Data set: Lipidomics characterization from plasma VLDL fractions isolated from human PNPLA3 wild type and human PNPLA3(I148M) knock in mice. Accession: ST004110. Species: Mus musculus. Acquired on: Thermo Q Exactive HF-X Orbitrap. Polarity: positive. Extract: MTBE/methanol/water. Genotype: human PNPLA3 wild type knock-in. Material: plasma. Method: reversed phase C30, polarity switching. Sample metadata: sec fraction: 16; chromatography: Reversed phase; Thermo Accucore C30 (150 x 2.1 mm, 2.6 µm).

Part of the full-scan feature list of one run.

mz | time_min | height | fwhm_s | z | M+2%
353.9360 | 0.85 | 5.6e5 | 37 | - | -
202.1802 | 1.00 | 6.5e5 | 5 | 1 | -
217.1047 | 1.01 | 1.1e7 | 6 | 1 | 1
261.1307 | 1.01 | 3.2e6 | 5 | 1 | -
239.1490 | 1.01 | 1.7e6 | 14 | 1 | 3
256.1754 | 1.01 | 1.1e6 | 11 | - | -
327.2504 | 1.01 | 1.0e6 | 15 | 1 | -
305.1569 | 1.01 | 9.4e5 | 5 | 1 | -
300.2015 | 1.01 | 7.5e5 | 6 | 1 | -
344.2278 | 1.01 | 6.3e5 | 7 | 1 | -
244.1333 | 1.01 | 5.6e5 | 6 | - | -
212.1492 | 1.06 | 7.3e5 | 14 | - | -
215.1255 | 1.09 | 4.0e6 | 11 | 1 | -
243.1203 | 1.10 | 7.0e5 | 10 | - | -
257.1358 | 1.15 | 4.9e6 | 9 | 1 | -
229.1411 | 1.15 | 4.0e6 | 9 | 1 | -
273.1671 | 1.15 | 2.9e6 | 10 | 1 | -
269.1358 | 1.15 | 1.3e6 | 8 | - | -
233.0784 | 1.15 | 1.1e6 | 14 | 1 | -
251.1855 | 1.16 | 1.2e6 | 10 | 1 | -
252.1806 | 1.18 | 9.0e5 | 10 | - | -
299.1100 | 1.20 | 1.8e7 | 9 | 1 | 2
294.1546 | 1.20 | 2.5e6 | 9 | 1 | -
224.1857 | 1.20 | 1.7e6 | 9 | 1 | 46
254.1362 | 1.20 | 1.0e6 | 9 | 1 | -
271.1514 | 1.20 | 1.0e6 | 16 | - | -
315.1776 | 1.20 | 9.7e5 | 10 | - | -
235.1540 | 1.20 | 8.8e5 | 10 | - | -
261.1097 | 1.21 | 5.9e6 | 12 | 1 | -
277.1281 | 1.21 | 3.5e6 | 9 | 1 | -
207.1592 | 1.21 | 2.8e6 | 10 | 1 | -
322.1859 | 1.21 | 1.5e6 | 8 | 1 | -
264.1805 | 1.21 | 1.2e6 | 11 | 1 | -
250.1777 | 1.21 | 9.0e5 | 12 | - | -
244.1907 | 1.21 | 8.4e5 | 10 | 1 | -
203.0915 | 1.21 | 5.5e5 | 9 | - | -
315.0838 | 1.21 | 5.1e5 | 7 | - | -
310.2223 | 1.21 | 5.1e5 | 11 | - | -
247.1540 | 1.22 | 1.4e6 | 10 | 1 | -
239.1277 | 1.22 | 5.7e5 | 13 | 1 | -
228.1958 | 1.27 | 1.5e6 | 14 | 1 | -
207.1703 | 1.27 | 1.1e6 | 13 | 1 | -
317.1359 | 1.33 | 7.6e5 | 13 | 1 | -
230.1904 | 1.34 | 7.3e5 | 8 | 1 | -
299.1827 | 1.36 | 9.3e5 | 10 | 1 | -
225.1961 | 1.39 | 1.7e6 | 6 | 1 | 7
249.2060 | 1.39 | 9.0e5 | 6 | 1 | -
271.1878 | 1.39 | 6.2e5 | 6 | - | -
266.2325 | 1.39 | 5.4e5 | 6 | 1 | -
244.2060 | 1.41 | 1.5e7 | 5 | 1 | 2
337.1044 | 1.41 | 5.8e6 | 9 | 1 | 3
332.1491 | 1.41 | 1.6e6 | 10 | 1 | -
315.1220 | 1.41 | 8.0e5 | 10 | 1 | -
288.2895 | 1.48 | 6.4e5 | 14 | 1 | -
272.2582 | 1.51 | 5.4e5 | 11 | 1 | -
242.2842 | 1.51 | 5.1e5 | 8 | 1 | -
403.3895 | 1.61 | 1.2e6 | 9 | 1 | -
304.2998 | 1.63 | 5.1e5 | 13 | 1 | -
306.2638 | 1.64 | 2.6e6 | 7 | 1 | 3
429.4052 | 1.72 | 1.1e6 | 11 | 1 | -
365.1360 | 1.78 | 6.7e6 | 10 | 1 | 3
360.1804 | 1.78 | 2.8e6 | 10 | 1 | 3
343.1540 | 1.78 | 1.8e6 | 10 | 1 | 2
388.2117 | 1.78 | 9.7e5 | 10 | 1 | -
479.2618 | 1.78 | 7.2e5 | 12 | 1 | -
232.1121 | 1.85 | 6.0e5 | 8 | 1 | -
267.1719 | 1.87 | 5.2e6 | 9 | 1 | -
291.2316 | 1.87 | 5.7e5 | 10 | 1 | -
455.4208 | 1.93 | 7.6e5 | 13 | 1 | -
279.1590 | 2.02 | 3.0e6 | 10 | 1 | -
301.1410 | 2.02 | 8.5e5 | 8 | 1 | -
475.4473 | 2.06 | 5.1e5 | 8 | 1 | -
431.4210 | 2.12 | 1.4e7 | 9 | 1 | 4
353.9361 | 2.12 | 7.8e5 | 232 | - | -
457.4365 | 2.29 | 1.2e7 | 15 | 1 | 5
332.3311 | 2.29 | 5.4e5 | 13 | 1 | -
403.2327 | 2.33 | 9.2e5 | 11 | 1 | -
425.2146 | 2.33 | 8.4e5 | 12 | 1 | -
387.3945 | 2.40 | 1.1e6 | 10 | 1 | -
413.4102 | 2.57 | 1.0e6 | 30 | 1 | -
330.3366 | 2.78 | 1.2e6 | 7 | 1 | -
356.3522 | 3.00 | 1.0e6 | 9 | 1 | -
459.4522 | 3.06 | 1.0e7 | 9 | 1 | 5
415.4259 | 3.15 | 6.3e5 | 10 | 1 | -
496.3400 | 3.21 | 1.2e6 | 10 | 1 | -
464.3584 | 3.36 | 1.7e6 | 12 | 1 | 4
529.3997 | 3.39 | 2.3e7 | 10 | 1 | 6
528.3936 | 3.40 | 1.6e6 | 11 | - | -
588.4475 | 3.51 | 5.5e5 | 10 | 1 | -
487.3525 | 3.54 | 1.5e6 | 9 | 1 | 7
544.4211 | 3.55 | 1.1e6 | 8 | 1 | 8
415.4258 | 3.57 | 6.5e5 | 12 | 1 | -
420.3321 | 3.58 | 5.1e5 | 12 | 1 | -
500.3948 | 3.59 | 1.5e6 | 9 | 1 | 8
456.3684 | 3.65 | 1.8e6 | 8 | 1 | 5
654.3323 | 3.68 | 6.5e5 | 12 | 1 | -
412.3421 | 3.71 | 1.2e6 | 9 | 1 | -
636.4240 | 3.88 | 9.6e5 | 19 | 1 | 8
358.3679 | 4.16 | 1.0e6 | 7 | 1 | -
312.3623 | 4.30 | 6.4e5 | 11 | - | -
284.2947 | 4.31 | 1.2e6 | 172 | 1 | -
354.3002 | 4.88 | 8.1e5 | 10 | 1 | -
524.3715 | 4.98 | 7.8e5 | 12 | 1 | -
382.4407 | 5.60 | 1.7e6 | 86 | - | -
408.3086 | 5.65 | 9.3e5 | 13 | 1 | -
226.1802 | 5.66 | 9.8e5 | 12 | 1 | -
244.1908 | 6.25 | 7.5e5 | 12 | 1 | -
284.2947 | 6.48 | 3.0e6 | 8 | 1 | -
556.4423 | 6.71 | 6.4e5 | 307 | - | -
600.4686 | 6.73 | 5.4e5 | 269 | - | -
413.2662 | 6.84 | 2.1e6 | 9 | 1 | -
391.2842 | 6.85 | 3.1e6 | 10 | 1 | 5
702.5370 | 6.88 | 5.9e5 | 238 | - | -
584.4737 | 6.90 | 7.4e5 | 203 | - | -
540.4475 | 6.91 | 7.7e5 | 208 | - | -
393.2977 | 6.97 | 1.1e6 | 6 | 1 | -
371.3155 | 6.97 | 6.4e5 | 6 | 1 | -
452.3947 | 7.01 | 6.6e5 | 226 | - | -
496.4210 | 7.15 | 7.8e5 | 204 | 1 | -
628.4999 | 7.15 | 5.8e5 | 201 | - | -
721.5857 | 7.34 | 8.0e5 | 88 | 1 | -
790.6867 | 7.35 | 6.2e5 | 44 | - | -
745.6574 | 7.38 | 6.3e5 | 45 | - | -
701.6197 | 7.40 | 1.7e7 | 46 | 1 | -
723.6015 | 7.40 | 7.4e6 | 46 | 1 | 13
699.6042 | 7.40 | 1.1e6 | 88 | 1 | -
718.6467 | 7.40 | 9.1e5 | 45 | - | -
705.6389 | 7.40 | 5.1e5 | 76 | - | -
681.6510 | 7.41 | 6.9e6 | 43 | - | -
789.6835 | 7.41 | 1.2e6 | 45 | - | -
683.6574 | 7.41 | 8.1e5 | 43 | 1 | -
702.2142 | 7.41 | 6.5e5 | 8 | 1 | 48
682.6544 | 7.46 | 3.1e6 | 43 | - | -
704.6354 | 7.47 | 2.1e6 | 43 | - | -
312.3259 | 7.69 | 1.1e6 | 7 | 1 | -
338.3416 | 8.25 | 1.6e6 | 156 | 1 | -
312.3259 | 8.31 | 5.2e5 | 7 | 1 | -
729.6510 | 8.43 | 5.4e5 | 58 | 1 | -
360.3235 | 8.61 | 5.7e5 | 104 | - | -
393.3390 | 9.73 | 1.2e6 | 4 | - | -
466.5349 | 9.73 | 5.3e5 | 7 | 1 | -
255.1062 | 10.02 | 5.1e5 | 224 | - | -
393.3391 | 10.10 | 9.1e5 | 6 | - | -
657.5934 | 10.38 | 2.5e6 | 42 | 1 | 24
679.5754 | 10.38 | 1.6e6 | 42 | 1 | -
637.6247 | 10.38 | 6.3e5 | 37 | 1 | -
801.5987 | 10.55 | 7.6e5 | 10 | 1 | 11
683.6091 | 10.82 | 7.0e5 | 42 | - | -
801.5988 | 11.04 | 8.9e5 | 10 | 1 | 13
393.3390 | 11.10 | 5.5e5 | 4 | - | -
209.1007 | 11.28 | 6.8e5 | 345 | - | -
494.5661 | 11.33 | 2.0e6 | 9 | 1 | 8
493.4731 | 11.36 | 5.7e5 | 237 | - | -
703.6554 | 12.07 | 1.7e6 | 22 | 1 | -
689.6437 | 12.20 | 5.8e5 | 27 | - | -
707.6064 | 12.26 | 1.8e7 | 29 | 1 | 12
773.6883 | 12.26 | 3.9e6 | 28 | 1 | -
667.6138 | 12.26 | 1.6e6 | 25 | 1 | 18
745.6966 | 12.26 | 6.9e5 | 27 | - | -
744.6733 | 12.26 | 5.5e5 | 19 | - | -
685.6247 | 12.28 | 2.7e7 | 27 | 1 | 27
806.5699 | 12.28 | 1.7e7 | 11 | 1 | 14
702.6516 | 12.28 | 4.4e6 | 27 | - | -
703.5756 | 12.28 | 2.2e6 | 11 | 1 | 21
828.5519 | 12.31 | 7.2e5 | 7 | 1 | -
376.3953 | 12.32 | 7.7e6 | 7 | 1 | 5
665.6558 | 12.32 | 7.5e6 | 24 | 1 | -
832.5854 | 12.32 | 2.2e6 | 9 | 1 | 16
267.1062 | 12.34 | 5.3e6 | 12 | 1 | -
253.0906 | 12.34 | 5.1e6 | 12 | 1 | 9
225.0957 | 12.34 | 2.7e6 | 13 | 1 | 7
240.1146 | 12.34 | 5.3e5 | 12 | - | -
760.6291 | 12.35 | 3.8e6 | 6 | 1 | 10
211.1164 | 12.35 | 1.3e6 | 15 | - | -
521.5046 | 12.37 | 6.9e5 | 190 | 1 | -
738.6474 | 12.38 | 8.6e7 | 9 | 1 | 11
737.6413 | 12.38 | 3.6e6 | 8 | - | -
369.3514 | 12.40 | 2.0e6 | 6 | 1 | -
770.6899 | 12.40 | 5.6e5 | 28 | - | -
570.5474 | 12.41 | 1.5e7 | 7 | 1 | 8
789.6828 | 12.41 | 8.8e5 | 15 | 1 | 16
743.6774 | 12.41 | 7.1e5 | 18 | - | -
775.6947 | 12.41 | 5.9e5 | 28 | - | -
859.7619 | 12.41 | 5.8e5 | 27 | - | -
759.5879 | 12.42 | 2.0e7 | 7 | 1 | 10
742.5610 | 12.42 | 3.9e6 | 7 | 1 | 11
729.6620 | 12.42 | 2.3e6 | 15 | 1 | 12
758.5820 | 12.42 | 1.3e6 | 6 | - | -
745.6563 | 12.42 | 1.0e6 | 9 | 1 | -
569.5409 | 12.42 | 9.0e5 | 6 | - | -
679.5752 | 12.42 | 5.9e5 | 20 | - | -
709.6922 | 12.42 | 5.3e5 | 16 | 1 | -
724.6061 | 12.44 | 3.7e6 | 17 | 1 | 6
764.5438 | 12.44 | 1.5e6 | 8 | 1 | 15
610.1844 | 12.45 | 4.6e6 | 7 | 1 | 38
830.6249 | 12.45 | 1.0e6 | 7 | 1 | -
782.5702 | 12.65 | 1.5e7 | 11 | 1 | 14
808.5857 | 12.72 | 2.1e6 | 12 | 1 | 15
758.5701 | 12.88 | 2.9e7 | 11 | 1 | 12
780.5520 | 12.88 | 6.0e5 | 12 | - | -
664.4574 | 12.94 | 4.0e6 | 19 | - | -
751.5181 | 12.94 | 3.5e6 | 29 | 1 | -
723.5115 | 12.94 | 1.4e6 | 20 | - | -
748.5216 | 12.94 | 6.8e5 | 25 | 1 | 17
663.4541 | 12.99 | 8.4e6 | 20 | - | -
522.5975 | 12.99 | 6.1e6 | 7 | 1 | 8
784.5852 | 12.99 | 2.3e6 | 12 | 1 | 14
724.5156 | 12.99 | 7.4e5 | 20 | - | -
801.4951 | 12.99 | 6.0e5 | 21 | - | -
680.4808 | 13.00 | 7.1e6 | 19 | 1 | 12
685.4359 | 13.00 | 2.8e6 | 23 | 1 | 13
665.4607 | 13.00 | 1.1e6 | 20 | 1 | -
726.4629 | 13.00 | 7.7e5 | 25 | - | -
747.5231 | 13.21 | 6.9e5 | 29 | - | -
724.6050 | 13.22 | 4.0e6 | 19 | 1 | -
753.6767 | 13.22 | 1.7e6 | 8 | 1 | -
745.6572 | 13.22 | 1.2e6 | 11 | - | -
754.6967 | 13.22 | 8.3e5 | 11 | - | -
707.4910 | 13.22 | 6.4e5 | 14 | 1 | -
789.6831 | 13.24 | 1.3e6 | 10 | 1 | -
729.6609 | 13.24 | 8.4e5 | 12 | 1 | -
753.6139 | 13.25 | 2.7e8 | 10 | 1 | 12
775.5952 | 13.25 | 1.0e7 | 8 | 1 | 12
764.6031 | 13.25 | 1.3e6 | 7 | 2 | -
774.5905 | 13.25 | 7.7e5 | 8 | - | -
776.0979 | 13.25 | 6.7e5 | 7 | - | -
843.5835 | 13.25 | 5.1e5 | 9 | 1 | -
752.6079 | 13.26 | 1.7e7 | 11 | - | -
791.5689 | 13.26 | 5.4e5 | 6 | - | -
772.5850 | 13.26 | 5.4e5 | 6 | 2 | -
751.5996 | 13.28 | 6.4e5 | 10 | - | -
746.6616 | 13.28 | 5.9e5 | 11 | - | -
784.5855 | 13.31 | 1.9e6 | 11 | 1 | -
723.6017 | 13.32 | 8.4e6 | 19 | - | -
711.5669 | 13.59 | 3.5e6 | 8 | 1 | 11
684.2037 | 13.71 | 2.5e7 | 6 | 1 | 51
735.6379 | 13.89 | 1.1e6 | 16 | 1 | 14
713.6560 | 13.90 | 1.4e6 | 15 | 1 | 30
665.5817 | 13.93 | 5.4e5 | 19 | - | -
834.6016 | 14.05 | 3.0e6 | 11 | 1 | 15
734.5702 | 14.11 | 1.1e6 | 11 | 1 | 11
760.5859 | 14.21 | 9.4e6 | 12 | 1 | 12
634.5413 | 14.33 | 6.1e5 | 6 | 1 | -
810.6016 | 14.45 | 8.7e6 | 12 | 1 | 15
227.0703 | 14.54 | 6.9e5 | 598 | - | -
1027.9135 | 14.55 | 7.7e5 | 9 | 1 | -
1021.8314 | 14.55 | 7.0e5 | 10 | 1 | -
983.8761 | 14.57 | 2.7e7 | 9 | 1 | 37
1005.8577 | 14.57 | 1.3e7 | 10 | 1 | 26
1000.9025 | 14.57 | 2.2e6 | 8 | 1 | 25
1071.9399 | 14.57 | 1.9e6 | 8 | 1 | 29
550.6289 | 14.58 | 7.5e6 | 8 | 1 | 9
1042.9275 | 14.58 | 5.8e5 | 11 | 1 | -
981.8605 | 14.58 | 5.0e5 | 10 | 1 | -
963.9073 | 14.59 | 5.6e6 | 9 | 1 | 23
1003.8424 | 14.59 | 5.3e5 | 11 | 1 | -
786.6015 | 14.70 | 1.0e7 | 11 | 1 | 13
811.2492 | 15.04 | 5.4e5 | 7 | 1 | 55
758.2227 | 15.05 | 2.8e7 | 7 | 1 | 58
785.2332 | 15.05 | 1.6e6 | 7 | 1 | 62
226.1743 | 15.06 | 6.0e5 | 411 | - | -
812.6169 | 15.12 | 9.1e5 | 11 | 1 | 16
636.5568 | 15.64 | 9.0e5 | 7 | 1 | -
225.1710 | 15.85 | 4.3e6 | 879 | - | -
658.6256 | 15.86 | 5.9e5 | 9 | 1 | -
663.5803 | 15.88 | 7.2e5 | 11 | 1 | -
788.6167 | 15.95 | 1.1e6 | 14 | 1 | -
605.5843 | 15.98 | 1.5e6 | 6 | 1 | 9
610.5403 | 15.98 | 1.3e6 | 7 | 1 | 8
885.2681 | 16.19 | 1.0e6 | 6 | 1 | 67
832.2416 | 16.20 | 2.3e7 | 6 | 1 | 68
859.2523 | 16.20 | 2.1e6 | 7 | 1 | 63
903.2786 | 16.20 | 8.0e5 | 7 | 1 | 57
565.5670 | 16.23 | 5.9e5 | 9 | 1 | -
587.5494 | 16.23 | 5.0e5 | 9 | - | -
934.2718 | 17.00 | 1.2e6 | 6 | 1 | 43
977.2981 | 17.00 | 6.8e5 | 6 | 1 | 74
906.2605 | 17.01 | 1.7e7 | 6 | 1 | 79
933.2714 | 17.01 | 1.3e6 | 6 | - | -
959.2868 | 17.01 | 1.1e6 | 6 | 1 | 80
813.6852 | 17.04 | 1.5e6 | 10 | - | -
814.6867 | 17.09 | 7.4e5 | 10 | 1 | -
691.6118 | 17.16 | 3.2e6 | 8 | 1 | 11
686.6569 | 17.16 | 2.8e6 | 8 | 1 | 12
669.6298 | 17.16 | 1.9e6 | 8 | 1 | -
649.6611 | 17.16 | 1.0e6 | 8 | 1 | -
757.6937 | 17.16 | 8.3e5 | 8 | 1 | 12
671.6421 | 17.17 | 8.3e5 | 8 | 1 | -
369.3516 | 17.20 | 6.5e5 | 10 | 1 | -
787.6682 | 17.29 | 5.5e5 | 12 | 1 | -
766.6563 | 17.59 | 6.7e5 | 11 | 1 | -
980.2795 | 17.63 | 1.3e7 | 6 | 1 | 86
1007.2901 | 17.63 | 8.3e5 | 6 | 1 | 91
1051.3169 | 17.63 | 6.8e5 | 6 | 1 | 94
1033.3057 | 17.64 | 8.1e5 | 5 | 1 | 87
961.8320 | 17.69 | 9.0e5 | 6 | 1 | 21
939.8499 | 17.69 | 8.2e5 | 6 | 1 | 51
209.1762 | 17.98 | 1.3e6 | 809 | - | -
246.1014 | 17.98 | 6.2e5 | 459 | - | -
967.8809 | 18.00 | 3.8e6 | 6 | 1 | -
989.8629 | 18.00 | 3.5e6 | 7 | 1 | 23
947.9125 | 18.00 | 1.1e6 | 7 | 1 | 26
1055.9452 | 18.00 | 5.1e5 | 6 | 1 | -
1081.3097 | 18.14 | 5.2e5 | 5 | 1 | 87
1054.2983 | 18.16 | 1.2e7 | 5 | 1 | 97
1125.3359 | 18.16 | 6.9e5 | 5 | 1 | 77
1107.3241 | 18.16 | 5.4e5 | 5 | 1 | 94
989.8628 | 18.51 | 5.8e6 | 7 | 1 | 24
967.8810 | 18.51 | 5.8e6 | 7 | 1 | 50
1055.9447 | 18.51 | 6.5e5 | 6 | 1 | 30
947.9123 | 18.52 | 1.4e6 | 7 | 1 | 23
984.9065 | 18.52 | 1.1e6 | 6 | 1 | 34
1129.3181 | 18.60 | 9.3e6 | 5 | 1 | 69
1128.3173 | 18.60 | 8.1e6 | 5 | - | -
721.5858 | 19.20 | 7.6e5 | 133 | - | -
327.2505 | 19.25 | 2.4e6 | 436 | - | -
355.2817 | 19.25 | 9.0e5 | 357 | - | -
215.1254 | 19.40 | 5.1e5 | 450 | - | -
942.7555 | 19.61 | 1.1e6 | 6 | 1 | 27
992.7713 | 19.62 | 1.0e6 | 6 | 1 | 28
679.5756 | 19.69 | 6.4e5 | 116 | - | -
985.8843 | 19.74 | 5.9e5 | 159 | - | -
968.7713 | 19.83 | 1.5e6 | 6 | 1 | 27
408.3086 | 19.87 | 1.1e6 | 276 | - | -
343.1727 | 19.88 | 1.8e6 | 329 | - | -
371.2768 | 19.88 | 8.9e5 | 283 | - | -
868.7396 | 19.90 | 2.2e6 | 8 | 1 | 18
873.6946 | 19.90 | 6.7e5 | 8 | 1 | -
892.7402 | 19.91 | 1.1e6 | 6 | 1 | -
918.7556 | 19.93 | 3.8e6 | 7 | 1 | 24
923.7110 | 19.93 | 1.1e6 | 7 | 1 | 32
894.7553 | 20.00 | 4.2e6 | 15 | 1 | -
899.7104 | 20.00 | 1.1e6 | 8 | 1 | 22
944.7711 | 20.02 | 7.7e6 | 6 | 1 | 26
949.7264 | 20.02 | 1.9e6 | 6 | 1 | 21
1015.8095 | 20.02 | 7.1e5 | 6 | 1 | 24
994.7864 | 20.13 | 8.2e5 | 5 | 1 | -
873.6950 | 20.13 | 7.0e5 | 7 | 1 | -
868.7398 | 20.15 | 2.5e6 | 7 | 1 | -
968.7711 | 20.16 | 2.1e6 | 5 | 1 | -
918.7556 | 20.16 | 1.5e6 | 7 | 1 | -
842.7244 | 20.16 | 7.1e5 | 7 | 1 | -
818.7240 | 20.21 | 1.8e6 | 9 | 1 | 18
926.7300 | 20.21 | 1.2e6 | 11 | - | -
792.7086 | 20.25 | 6.9e5 | 10 | 1 | -
849.6949 | 20.29 | 1.0e6 | 16 | 1 | 17
844.7395 | 20.31 | 4.7e6 | 17 | 1 | 18
941.7923 | 20.31 | 1.6e6 | 7 | 1 | 21
870.7554 | 20.32 | 1.7e7 | 8 | 1 | 20
875.7107 | 20.32 | 3.4e6 | 8 | 1 | 23
970.7858 | 20.32 | 1.8e6 | 8 | 1 | -
894.7553 | 20.34 | 8.7e6 | 11 | 1 | -
899.7107 | 20.34 | 1.7e6 | 11 | 1 | -
944.7704 | 20.35 | 3.5e6 | 6 | 1 | -
965.7921 | 20.35 | 7.0e5 | 10 | 1 | -
949.7264 | 20.35 | 5.2e5 | 6 | 1 | -
917.6991 | 20.38 | 5.4e5 | 9 | 1 | -
896.7707 | 20.40 | 2.4e7 | 11 | 1 | 22
901.7259 | 20.40 | 4.3e6 | 9 | 1 | 23
967.8077 | 20.40 | 2.5e6 | 9 | 1 | 21
868.7396 | 20.47 | 7.8e5 | 7 | 1 | -
951.7423 | 20.49 | 2.8e6 | 6 | 1 | 24
946.7868 | 20.50 | 2.7e7 | 5 | 1 | 26
1017.8249 | 20.50 | 1.8e6 | 6 | 1 | 30
832.7394 | 20.50 | 7.4e5 | 7 | 1 | -
870.7555 | 20.51 | 2.2e7 | 6 | 1 | 19
941.7921 | 20.51 | 1.9e6 | 6 | 1 | 23
908.7719 | 20.51 | 6.5e5 | 7 | - | -
963.8144 | 20.51 | 5.7e5 | 6 | 1 | -
920.7713 | 20.53 | 6.0e7 | 5 | 1 | 25
925.7264 | 20.53 | 6.1e6 | 6 | 1 | -
991.8087 | 20.53 | 5.2e6 | 5 | 1 | 25
875.7111 | 20.53 | 2.7e6 | 8 | 1 | 24
941.7029 | 20.53 | 8.6e5 | 5 | 1 | 26
968.9165 | 20.53 | 8.0e5 | 5 | 1 | -
973.8016 | 20.53 | 7.5e5 | 9 | 1 | 42
230.1874 | 20.53 | 5.5e5 | 5 | - | -
988.8145 | 20.53 | 5.1e5 | 5 | 1 | -
972.8020 | 20.56 | 7.0e5 | 10 | - | -
858.7553 | 20.59 | 1.8e6 | 7 | 1 | 22
884.7711 | 20.59 | 1.4e6 | 8 | 1 | 30
285.1308 | 20.60 | 7.8e5 | 298 | - | -
844.7393 | 20.63 | 9.1e5 | 7 | 1 | -
927.7418 | 20.69 | 2.5e6 | 9 | 1 | 27
896.7709 | 20.71 | 3.6e7 | 7 | 1 | -
922.7865 | 20.71 | 2.0e7 | 10 | 1 | 23
901.7261 | 20.71 | 5.0e6 | 6 | 1 | -
967.8084 | 20.71 | 2.8e6 | 6 | 1 | -
993.8248 | 20.71 | 1.6e6 | 9 | 1 | -
908.7711 | 20.71 | 8.4e5 | 7 | 1 | -
794.7229 | 20.73 | 9.6e5 | 7 | 1 | -
846.7552 | 20.78 | 5.4e7 | 7 | 1 | 18
851.7103 | 20.78 | 6.0e6 | 6 | 1 | 18
917.7919 | 20.78 | 4.2e6 | 6 | 1 | 20
867.6845 | 20.78 | 7.1e5 | 5 | 1 | -
211.6840 | 20.78 | 5.3e5 | 6 | - | -
820.7394 | 20.79 | 5.8e6 | 11 | 1 | 15
825.6947 | 20.79 | 6.1e5 | 12 | - | -
934.7860 | 20.81 | 6.0e5 | 7 | 1 | -
954.8131 | 20.82 | 5.8e5 | 6 | 1 | -
